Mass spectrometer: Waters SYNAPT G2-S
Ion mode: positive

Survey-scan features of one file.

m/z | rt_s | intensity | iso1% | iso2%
722.565 | 844 | 5.1e2 | - | -
139.081 | 847 | 5.1e2 | - | -
583.486 | 849 | 6.7e2 | - | -
280.096 | 851 | 1.7e3 | - | -
171.144 | 851 | 6.2e2 | - | -
614.470 | 851 | 6.0e2 | - | -
327.202 | 851 | 5.9e2 | - | -
846.688 | 851 | 5.8e2 | - | -
457.281 | 853 | 2.2e3 | - | -
675.542 | 853 | 5.7e2 | - | -
666.661 | 854 | 1.3e3 | 50 | -
584.490 | 854 | 1.1e3 | - | -
635.508 | 854 | 1.0e3 | 46 | -
931.799 | 854 | 8.6e2 | - | -
624.483 | 854 | 7.5e2 | 53 | -
485.315 | 854 | 7.5e2 | - | -
214.249 | 854 | 5.5e2 | - | -
103.949 | 856 | 1.7e3 | - | -
719.548 | 856 | 1.5e3 | 64 | 29
663.481 | 856 | 7.8e2 | - | -
840.326 | 856 | 7.8e2 | - | -
705.532 | 858 | 1.8e3 | 51 | 20
144.976 | 858 | 1.2e3 | - | -
703.521 | 858 | 8.9e2 | - | -
469.340 | 858 | 6.9e2 | - | -
734.558 | 858 | 5.6e2 | - | -
565.329 | 858 | 5.5e2 | - | -
391.347 | 861 | 2.5e3 | - | -
947.773 | 861 | 1.7e3 | 47 | 19
599.461 | 861 | 1.2e3 | - | -
413.329 | 861 | 9.6e2 | - | -
325.272 | 861 | 8.9e2 | - | -
435.376 | 861 | 7.7e2 | - | -
717.532 | 861 | 5.4e2 | - | -
691.515 | 863 | 1.6e3 | 48 | -
733.565 | 863 | 1.0e3 | 51 | 45
636.008 | 863 | 8.9e2 | - | -
677.500 | 863 | 8.2e2 | - | -
242.923 | 863 | 7.5e2 | - | -
473.313 | 863 | 7.4e2 | - | -
216.833 | 863 | 6.9e2 | - | -
526.409 | 863 | 6.0e2 | - | -
122.917 | 864 | 7.2e2 | - | -
747.591 | 864 | 6.7e2 | - | -
839.323 | 865 | 1.6e3 | - | -
182.185 | 865 | 1.1e3 | - | -
747.580 | 865 | 1.0e3 | - | -
693.556 | 865 | 7.8e2 | 130 | -
603.547 | 865 | 7.4e2 | - | -
722.577 | 865 | 5.3e2 | - | -
258.898 | 865 | 5.3e2 | - | -
232.807 | 865 | 5.3e2 | - | -
522.610 | 866 | 2.6e3 | 45 | -
158.958 | 866 | 6.8e2 | - | -
106.944 | 866 | 6.8e2 | - | -
689.558 | 866 | 6.4e2 | - | -
761.600 | 868 | 7.0e2 | 59 | -
506.199 | 868 | 5.8e2 | - | -
692.512 | 868 | 5.7e2 | - | -
613.077 | 868 | 5.4e2 | - | -
752.616 | 869 | 3.1e3 | 34 | 10
621.396 | 869 | 5.5e2 | 56 | -
90.970 | 869 | 5.4e2 | - | -
338.344 | 871 | 3.6e3 | 30 | -
441.308 | 871 | 7.9e2 | - | -
312.327 | 871 | 7.2e2 | - | -
122.958 | 874 | 1.0e3 | - | -
100.502 | 874 | 6.7e2 | - | -
217.102 | 874 | 6.3e2 | - | -
98.954 | 876 | 3.6e4 | - | -
139.982 | 876 | 2.5e4 | - | -
84.953 | 876 | 1.8e4 | - | -
100.950 | 876 | 1.3e4 | - | -
232.887 | 876 | 1.2e4 | - | -
141.977 | 876 | 1.0e4 | 9 | 12
124.958 | 876 | 6.2e3 | - | -
115.957 | 876 | 4.0e3 | - | -
230.887 | 876 | 3.9e3 | - | -
234.883 | 876 | 3.9e3 | - | -
250.860 | 876 | 3.4e3 | - | -
99.961 | 876 | 2.8e3 | - | -
165.986 | 876 | 2.8e3 | - | -
453.794 | 876 | 2.5e3 | - | -
90.500 | 876 | 2.4e3 | - | -
140.989 | 876 | 2.3e3 | - | -
126.954 | 876 | 2.2e3 | - | -
218.907 | 876 | 2.0e3 | - | -
78.992 | 876 | 2.0e3 | - | -
143.953 | 876 | 1.9e3 | - | -
102.948 | 876 | 1.9e3 | - | -
117.953 | 876 | 1.6e3 | - | -
99.505 | 876 | 1.5e3 | - | -
69.986 | 876 | 1.3e3 | - | -
91.498 | 876 | 1.3e3 | - | -
167.982 | 876 | 8.4e2 | - | -
101.957 | 876 | 8.2e2 | - | -
96.965 | 876 | 7.7e2 | - | -
145.948 | 876 | 7.3e2 | - | -
87.997 | 876 | 7.3e2 | - | -
282.905 | 876 | 6.8e2 | - | -
